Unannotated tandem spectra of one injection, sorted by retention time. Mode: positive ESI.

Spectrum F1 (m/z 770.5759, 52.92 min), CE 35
above 40% of base peak: [573.494	590.600	591.542]
10-40%: [309.062	336.989	478.439	520.273	571.593	589.348	605.166	634.678	642.353	735.622	752.643]

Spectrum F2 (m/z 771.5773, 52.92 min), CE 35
above 40% of base peak: [574.418	591.877	592.626]
10-40%: [441.409	451.358	573.785	590.732	672.361	711.704	722.465	736.252	752.963	753.825	762.901]

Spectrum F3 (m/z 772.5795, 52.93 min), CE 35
above 40% of base peak: [493.331	521.241	592.545	593.496]
10-40%: [336.254	425.500	574.472	575.562	590.451	591.731	595.592	623.511	642.428	705.550]

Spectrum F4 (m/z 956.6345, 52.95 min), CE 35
above 40% of base peak: [615.469]
10-40%: [597.514]
below 10%: [335.278	337.351	759.269]

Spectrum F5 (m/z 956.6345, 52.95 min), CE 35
above 40% of base peak: [616.558]
10-40%: [615.710]
below 10%: [348.380	431.140	448.820	498.918	580.616	598.793	657.787	759.374	893.030	929.446	939.505	940.196]

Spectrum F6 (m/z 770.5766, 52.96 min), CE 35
above 40% of base peak: [573.558	590.715	591.580]
10-40%: [337.320	339.068	500.118	514.066	581.445	707.265	735.401	738.548	752.346]
below 10%: [572.800	643.529]

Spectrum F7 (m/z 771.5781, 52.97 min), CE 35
above 40% of base peak: [591.030	591.836	592.512]
10-40%: [338.312	507.655	573.757	574.663	589.943	630.617	670.102	734.974	752.176	753.520]
below 10%: [339.326]

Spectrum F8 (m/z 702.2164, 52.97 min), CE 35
above 40% of base peak: [370.987	428.959	444.992	666.564]
10-40%: [223.039	267.121	281.091	296.972	341.109	355.146	665.864	684.271	685.270]
below 10%: [683.533]

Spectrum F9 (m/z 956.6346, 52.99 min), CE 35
above 40% of base peak: [615.469]
10-40%: [597.499]
below 10%: [335.288	337.400	759.309]

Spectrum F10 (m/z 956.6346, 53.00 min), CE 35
above 40% of base peak: [616.303]
10-40%: [598.667	924.952]
below 10%: [324.874	476.943	588.158	597.587	661.262	690.498	720.248	742.605	892.935	938.563	939.304]

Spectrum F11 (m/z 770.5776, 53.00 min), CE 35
above 40% of base peak: [573.493	591.520]
10-40%: [465.319	520.568	572.636	590.433	752.523]
below 10%: [339.297	419.507	471.535	582.809	589.133	707.165	724.400]

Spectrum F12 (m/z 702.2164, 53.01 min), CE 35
above 40% of base peak: [370.962	428.975	445.016	666.461]
10-40%: [223.095	267.080	281.121	296.921	341.003	355.160	683.447	685.073]
below 10%: [207.152	684.143]

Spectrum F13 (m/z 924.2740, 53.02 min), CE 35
above 40% of base peak: [429.029	887.817	888.643]
10-40%: [341.041	355.037	371.126	503.088	905.640	907.299]
below 10%: [266.997	444.862	669.356	865.666	906.591]

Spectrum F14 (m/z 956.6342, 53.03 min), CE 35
above 40% of base peak: [615.413]
10-40%: [597.518]
below 10%: [335.417	337.355	759.512]

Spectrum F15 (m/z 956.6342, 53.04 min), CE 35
above 40% of base peak: [616.532]
10-40%: [615.413]
below 10%: [335.368	499.709	598.513	658.817	700.133	726.798	775.013	777.931	873.453	893.440	910.804	938.321]

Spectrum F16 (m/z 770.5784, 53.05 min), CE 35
above 40% of base peak: [573.552	591.540]
10-40%: [309.182	572.723	590.591	752.349]
below 10%: [377.996	447.266	491.398	668.236	707.242	735.535	751.449	753.227]

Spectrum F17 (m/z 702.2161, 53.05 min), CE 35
above 40% of base peak: [371.023	429.001	445.113	666.719]
10-40%: [267.046	281.217	296.855	341.194	355.105	444.384	666.000	683.668	684.623]
below 10%: [223.066]

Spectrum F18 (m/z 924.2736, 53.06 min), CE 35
above 40% of base peak: [429.118	888.527]
10-40%: [341.161	355.207	444.995	887.908	906.884]
below 10%: [325.006	371.039	645.222	650.538	669.203	887.089	905.462]

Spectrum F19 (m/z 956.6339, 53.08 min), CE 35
above 40% of base peak: [615.454]
10-40%: [597.490]
below 10%: [335.334	337.405	759.236]

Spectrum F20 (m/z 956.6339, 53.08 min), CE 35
above 40% of base peak: [616.432]
10-40%: [598.390	615.442	760.445	938.445]
below 10%: [433.204	455.401	523.489	528.519	627.449	685.440	829.751	863.122	939.624]

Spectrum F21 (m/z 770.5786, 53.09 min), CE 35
above 40% of base peak: [573.511	590.803	591.478]
10-40%: [309.308	311.275	337.297	339.336	589.559	735.413	751.720	752.518]
below 10%: [437.416	477.086	703.082]

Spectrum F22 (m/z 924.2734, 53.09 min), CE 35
above 40% of base peak: [429.140	888.311]
10-40%: [341.161	354.876	444.897	907.281]
below 10%: [267.125	325.044	371.035	502.920	594.356	644.130	856.648	889.118]

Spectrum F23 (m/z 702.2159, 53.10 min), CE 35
above 40% of base peak: [370.921	428.989	445.001	666.546]
10-40%: [223.100	267.102	281.058	297.052	341.067	355.112	683.167	684.227]
below 10%: [518.905	685.203]

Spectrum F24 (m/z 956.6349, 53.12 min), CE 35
above 40% of base peak: [615.481]
10-40%: [597.610]
below 10%: [335.330	337.317	759.273]

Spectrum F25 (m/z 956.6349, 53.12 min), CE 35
above 40% of base peak: [615.651	616.544]
10-40%: [524.486	598.451	609.605	614.861	676.990	686.352	759.507	760.514	892.922	910.561	922.398	939.695]

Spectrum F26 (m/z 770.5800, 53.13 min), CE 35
above 40% of base peak: [573.467	591.556]
10-40%: [309.385	339.357	590.578	735.361	751.503	752.511	753.370]
below 10%: [465.654	560.074	717.547	721.843	737.992]

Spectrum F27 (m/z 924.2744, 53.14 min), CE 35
above 40% of base peak: [355.176	429.128	888.552]
10-40%: [266.937	280.958	341.097	502.699	887.787	907.359]
below 10%: [444.986	657.419	669.457	860.739	905.352]

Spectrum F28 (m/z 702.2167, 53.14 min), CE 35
above 40% of base peak: [371.043	428.974	445.027	666.625]
10-40%: [223.106	267.132	281.079	341.201	355.080	665.874	683.860	685.056]
below 10%: [207.116	297.072]

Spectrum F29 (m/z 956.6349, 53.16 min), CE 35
above 40% of base peak: [615.463]
10-40%: [597.582]
below 10%: [335.301	337.289	759.283]

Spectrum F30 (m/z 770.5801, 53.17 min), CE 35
above 40% of base peak: [573.448	591.483]
10-40%: [339.349	590.286	735.523	752.353]
below 10%: [469.361	572.334	589.349	607.488	630.516	721.058	751.111	753.496]

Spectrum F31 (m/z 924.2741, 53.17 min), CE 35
above 40% of base peak: [429.063	888.016	888.617]
10-40%: [281.033	325.097	341.114	355.033	371.057	761.543	907.459]
below 10%: [267.060	444.983	668.429	801.287]

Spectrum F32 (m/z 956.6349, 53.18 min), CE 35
above 40% of base peak: [615.594	616.553]
10-40%: [431.181	598.547	759.504	809.354	939.457]
below 10%: [429.829	561.346	597.462	673.642	771.417	776.047	914.055]

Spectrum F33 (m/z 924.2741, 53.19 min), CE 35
above 40% of base peak: [428.927	888.216	889.336]
10-40%: [267.133	342.181	355.146	371.206	430.109	446.113]
below 10%: [325.115	341.072	356.220	445.139	668.833]

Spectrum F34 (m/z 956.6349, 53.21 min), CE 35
above 40% of base peak: [615.502]
10-40%: [597.518]
below 10%: [335.370	337.302	759.342]

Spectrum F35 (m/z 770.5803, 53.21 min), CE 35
above 40% of base peak: [573.364	591.404]
10-40%: [309.347	339.317	752.506]
below 10%: [579.227	589.220	607.588	689.431	707.694	723.504	735.608	739.544	751.776]

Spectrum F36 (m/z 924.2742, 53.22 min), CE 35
above 40% of base peak: [429.021	887.834	888.493]
10-40%: [325.071	341.159	355.177	445.062	657.476	669.395	907.305]
below 10%: [281.175	371.007	666.660	905.909]

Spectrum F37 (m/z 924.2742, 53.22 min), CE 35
above 40% of base peak: [355.044	429.042	430.091	888.247	889.072	889.803]
10-40%: [266.875	325.075	341.193	356.314	371.121	444.915	445.923	887.384]

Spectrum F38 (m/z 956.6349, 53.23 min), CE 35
above 40% of base peak: [616.511]
10-40%: [358.237	598.425	615.467	911.789	939.301]
below 10%: [337.178	338.666	403.054	431.921	528.321	721.463	736.224	921.495]

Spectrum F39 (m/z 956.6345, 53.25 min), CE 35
above 40% of base peak: [615.471]
10-40%: [597.527]
below 10%: [335.339	337.331	759.478]

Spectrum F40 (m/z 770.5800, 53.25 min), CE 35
above 40% of base peak: [573.558	591.581]
10-40%: [309.199	339.132	590.977	735.654]
below 10%: [483.326	655.646	698.943	707.199	717.225	721.377	734.827	751.225]

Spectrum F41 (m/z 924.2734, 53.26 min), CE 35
above 40% of base peak: [429.059	888.677]
10-40%: [281.286	325.145	341.133	355.030	669.201	887.831	905.747	907.273]
below 10%: [327.256	502.845	518.476	645.388]

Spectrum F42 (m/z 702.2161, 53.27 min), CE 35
above 40% of base peak: [371.071	428.990	444.932	666.614]
10-40%: [223.044	267.063	281.087	341.086	355.094	665.905	683.528	685.184]
below 10%: [296.966	518.870]

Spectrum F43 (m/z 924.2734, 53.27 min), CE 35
above 40% of base peak: [428.909	888.565	889.479]
10-40%: [281.191	325.052	341.114	342.092	355.121	370.864	430.064	502.985]
below 10%: [356.031	669.443	907.991]

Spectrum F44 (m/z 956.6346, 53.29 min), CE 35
above 40% of base peak: [615.459]
10-40%: [597.533]
below 10%: [335.312	337.386	759.401]

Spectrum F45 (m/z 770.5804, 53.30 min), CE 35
above 40% of base peak: [573.594	591.271]
10-40%: [309.185	339.305	735.475	752.587]
below 10%: [512.164	571.809	572.972	663.663	707.186	710.742	727.780	753.503]

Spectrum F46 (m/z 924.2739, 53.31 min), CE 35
above 40% of base peak: [429.050	888.425]
10-40%: [281.206	325.231	341.112	355.111	445.058	668.308	887.232	906.987	907.882]
below 10%: [326.861	371.169	669.480]

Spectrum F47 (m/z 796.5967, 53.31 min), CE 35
above 40% of base peak: [617.518]
10-40%: [599.484	761.115]
below 10%: [415.035	433.102	491.128	507.236	519.157	547.500	733.225	747.145	777.991	778.845	779.647]

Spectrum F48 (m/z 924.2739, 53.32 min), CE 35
above 40% of base peak: [429.053	888.557	889.588]
10-40%: [341.197	355.084	370.921	430.004	887.837	908.164]
below 10%: [280.914	324.928	445.090	503.180	683.566]

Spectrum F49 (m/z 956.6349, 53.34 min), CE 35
above 40% of base peak: [615.435]
10-40%: [337.315	597.512]
below 10%: [759.300]

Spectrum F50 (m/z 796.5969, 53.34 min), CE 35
above 40% of base peak: [617.662]
10-40%: [337.288	599.534	617.052	761.486]
below 10%: [415.195	491.316	492.396	498.548	523.386	529.558	603.089	778.545	779.270]

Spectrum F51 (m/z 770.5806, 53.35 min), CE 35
above 40% of base peak: [573.541	591.516]
10-40%: [309.334	339.321	734.902]
below 10%: [391.068	451.401	498.589	540.160	572.525	585.512	590.779	593.258	721.277]

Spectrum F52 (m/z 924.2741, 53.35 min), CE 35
above 40% of base peak: [341.133	355.056	429.063	887.919	888.622]
10-40%: [281.204	371.070	657.341	667.522	907.282]
below 10%: [444.754	519.040	669.044	891.735]

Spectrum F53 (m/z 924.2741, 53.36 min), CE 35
above 40% of base peak: [888.828	889.523]
10-40%: [281.075	325.268	341.246	342.211	355.100	371.060	429.036	430.101	444.782	446.063	907.346]
below 10%: [371.950]

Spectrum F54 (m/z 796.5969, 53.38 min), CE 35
above 40% of base peak: [617.474]
10-40%: [599.491]
below 10%: [337.344	761.246]

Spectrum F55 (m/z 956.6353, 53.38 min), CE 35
above 40% of base peak: [615.406]
10-40%: [337.292	597.494	937.583]
below 10%: [371.309	429.265	444.960	463.261	491.559	673.269	684.710	759.486	892.453	922.024]

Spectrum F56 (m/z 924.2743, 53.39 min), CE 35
above 40% of base peak: [429.006	888.365]
10-40%: [280.991	325.188	341.060	355.082	370.971	444.944	657.272	887.324	905.521	907.089]
below 10%: [267.118	674.075]

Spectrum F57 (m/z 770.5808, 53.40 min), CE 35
above 40% of base peak: [573.525	591.314]
10-40%: [309.247	339.263	413.695	566.911	608.652	613.426	689.384	723.967	726.510	734.431	735.477	752.427]

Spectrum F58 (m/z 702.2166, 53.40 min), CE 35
above 40% of base peak: [370.966	429.055	445.007	666.537]
10-40%: [281.185	297.058	341.152	355.116	665.712	683.732]
below 10%: [207.003	223.080	267.099	685.346]

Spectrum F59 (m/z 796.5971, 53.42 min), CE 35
above 40% of base peak: [617.478]
10-40%: [599.504]
below 10%: [337.300	761.410]

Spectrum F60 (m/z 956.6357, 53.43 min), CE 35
above 40% of base peak: [615.482]
10-40%: [337.233	597.524]
below 10%: [403.424	428.927	475.976	517.252	523.465	659.634	674.585	675.349	759.167	937.410	938.805]

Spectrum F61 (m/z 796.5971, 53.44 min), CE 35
above 40% of base peak: [617.817	618.656]
10-40%: [337.364	491.248	493.425	547.398	600.435	762.241]
below 10%: [523.534	531.645	734.107	751.903	779.037	780.530]

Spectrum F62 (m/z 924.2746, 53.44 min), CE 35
above 40% of base peak: [888.404]
10-40%: [341.016	355.048	428.983	643.356	907.125]
below 10%: [281.062	325.044	370.919	444.716	445.337	502.720	650.328	669.422]

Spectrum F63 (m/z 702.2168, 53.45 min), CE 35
above 40% of base peak: [370.898	428.978	445.102	666.497]
10-40%: [267.088	281.200	296.934	341.139	355.076	444.453	665.450	684.075	685.228]
below 10%: [223.186]

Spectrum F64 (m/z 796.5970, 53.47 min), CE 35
above 40% of base peak: [617.468]
10-40%: [599.555]
below 10%: [337.274	761.357]

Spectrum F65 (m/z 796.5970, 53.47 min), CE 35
above 40% of base peak: [618.483]
10-40%: [415.494	491.438	492.347	547.644	600.625	617.657	762.420]
below 10%: [338.335	434.877	493.243	590.843	744.900	779.135]

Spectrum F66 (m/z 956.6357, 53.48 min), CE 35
above 40% of base peak: [615.564]
10-40%: [337.329	597.569	759.115]
below 10%: [335.278	429.308	432.075	447.316	507.144	658.330	669.188	675.618	685.517	763.969]

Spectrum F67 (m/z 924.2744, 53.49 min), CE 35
above 40% of base peak: [355.076	428.918	888.530]
10-40%: [281.015	325.131	341.169	371.103	444.770	887.733	907.044]
below 10%: [266.967	372.241	668.748	908.089]

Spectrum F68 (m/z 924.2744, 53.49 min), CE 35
above 40% of base peak: [428.938	888.720	889.454]
10-40%: [341.082	355.187	355.959	370.997	429.980	444.903	887.898	906.181]
below 10%: [342.169	697.506	908.628]

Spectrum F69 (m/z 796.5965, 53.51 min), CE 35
above 40% of base peak: [617.435]
10-40%: [599.444]
below 10%: [337.287	761.445]

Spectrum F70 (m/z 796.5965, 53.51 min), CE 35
above 40% of base peak: [618.591]
10-40%: [415.419	491.582	492.857	493.598	507.445	600.297	617.539	739.715	762.079	779.417]
below 10%: [495.213	527.004	593.074]

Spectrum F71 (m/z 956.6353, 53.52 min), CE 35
above 40% of base peak: [615.395]
10-40%: [337.251	597.447]
below 10%: [432.147	503.669	659.856	674.530	675.798	676.491	684.310	741.555	759.438	893.064	938.448]

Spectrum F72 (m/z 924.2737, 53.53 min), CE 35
above 40% of base peak: [355.169	429.028	887.842	888.633]
10-40%: [281.144	325.122	341.182	370.887	445.155	907.493]
below 10%: [431.381	502.794	669.491	906.715]

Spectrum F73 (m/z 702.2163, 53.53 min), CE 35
above 40% of base peak: [371.014	428.910	444.906	666.528]
10-40%: [223.002	267.155	281.151	297.010	341.008	355.161	683.740]
below 10%: [207.111	665.650	685.032]

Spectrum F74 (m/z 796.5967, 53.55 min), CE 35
above 40% of base peak: [617.512]
10-40%: [599.515]
below 10%: [337.311	761.260]

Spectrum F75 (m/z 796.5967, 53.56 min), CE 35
above 40% of base peak: [618.586]
10-40%: [309.672	415.217	493.444	547.363	600.543	617.919	779.658]
below 10%: [419.511	492.384	546.483	599.531	668.923	762.819]

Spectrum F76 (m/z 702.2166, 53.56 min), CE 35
above 40% of base peak: [370.997	429.027	444.929	666.345]
10-40%: [223.056	267.159	281.073	296.936	341.066	355.189	683.551	685.188]
below 10%: [207.025	684.417]

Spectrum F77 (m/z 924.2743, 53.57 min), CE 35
above 40% of base peak: [429.019	887.914	888.696]
10-40%: [341.163	355.070	371.013	444.835	668.210	906.794]
below 10%: [267.076	281.190	325.241	669.289	907.611]

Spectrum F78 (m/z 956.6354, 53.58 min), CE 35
above 40% of base peak: [615.522]
10-40%: [337.372	597.442	937.706]
below 10%: [428.791	489.401	504.986	614.816	677.520	684.143	759.364	774.861	875.080	896.785]

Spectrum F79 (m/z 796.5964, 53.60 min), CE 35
above 40% of base peak: [617.469]
10-40%: [599.496]
below 10%: [337.267	761.304]

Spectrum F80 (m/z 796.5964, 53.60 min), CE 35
above 40% of base peak: [618.522]
10-40%: [492.290	499.743	580.680	590.598	600.316	617.389	737.567	762.626	779.194]
below 10%: [327.250	494.125	547.508	779.856]

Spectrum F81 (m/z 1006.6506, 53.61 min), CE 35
above 40% of base peak: [647.490	665.309]
10-40%: [341.262	435.417	515.445	545.681	633.517	636.721	648.667	684.517	695.578	749.553	809.160	895.375]

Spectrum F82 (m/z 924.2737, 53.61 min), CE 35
above 40% of base peak: [428.998	887.805	888.571]
10-40%: [281.187	325.179	341.119	355.179	444.976	907.265]
below 10%: [267.168	370.893	502.929	668.221	905.599]

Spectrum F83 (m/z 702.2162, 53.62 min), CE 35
above 40% of base peak: [371.091	428.998	445.103	666.394]
10-40%: [223.014	267.145	281.100	297.045	341.095	355.115	444.474	683.602]
below 10%: [518.824	685.127]

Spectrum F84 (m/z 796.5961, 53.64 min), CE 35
above 40% of base peak: [618.506]
10-40%: [415.489	590.637	600.388	617.622	762.277]
below 10%: [337.228	469.538	492.186	545.515	589.121	596.800	778.921	779.677]

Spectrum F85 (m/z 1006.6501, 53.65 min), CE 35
above 40% of base peak: [665.734	695.445]
10-40%: [351.054	361.216	369.412	504.012	614.883	696.386	769.093	825.858	826.749	883.559	943.172	988.780]

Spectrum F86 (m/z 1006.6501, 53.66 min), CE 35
above 40% of base peak: [361.347	371.305	471.658	513.578	535.701	573.329	647.473	648.495	666.480	749.560	750.568	840.908	895.371	990.899]

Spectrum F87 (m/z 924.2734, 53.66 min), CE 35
above 40% of base peak: [429.050	887.801	888.518]
10-40%: [340.987	355.077	371.126	444.959	907.298]
below 10%: [266.916	281.224	668.697	878.937	885.742	905.708]

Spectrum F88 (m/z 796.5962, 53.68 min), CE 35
above 40% of base peak: [617.444]
10-40%: [599.503]
below 10%: [761.416]

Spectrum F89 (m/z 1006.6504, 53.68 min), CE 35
above 40% of base peak: [665.419]
10-40%: [361.398	487.508	573.656	647.462	695.571	749.615	786.426	809.347	825.446	889.897	987.808]
below 10%: [341.402	791.740]

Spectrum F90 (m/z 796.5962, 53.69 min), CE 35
above 40% of base peak: [617.784	618.573]
10-40%: [337.376	415.134	599.850	762.127	779.597]
below 10%: [416.198	545.169	590.602	600.658	602.487	716.476	758.228]

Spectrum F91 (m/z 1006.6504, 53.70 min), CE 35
above 40% of base peak: [361.331	665.391	666.646	895.662]
10-40%: [362.258	567.223	648.650	681.561	695.128	696.790	750.562	950.258	961.798	989.612]

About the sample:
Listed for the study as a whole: Physcomitrium patens, blank sample
Instrument: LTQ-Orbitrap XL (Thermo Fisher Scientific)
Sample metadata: treatment: 18O treatment; strain: Gransden; organism: Physcomitrium patens; tissue: gametophore
Project: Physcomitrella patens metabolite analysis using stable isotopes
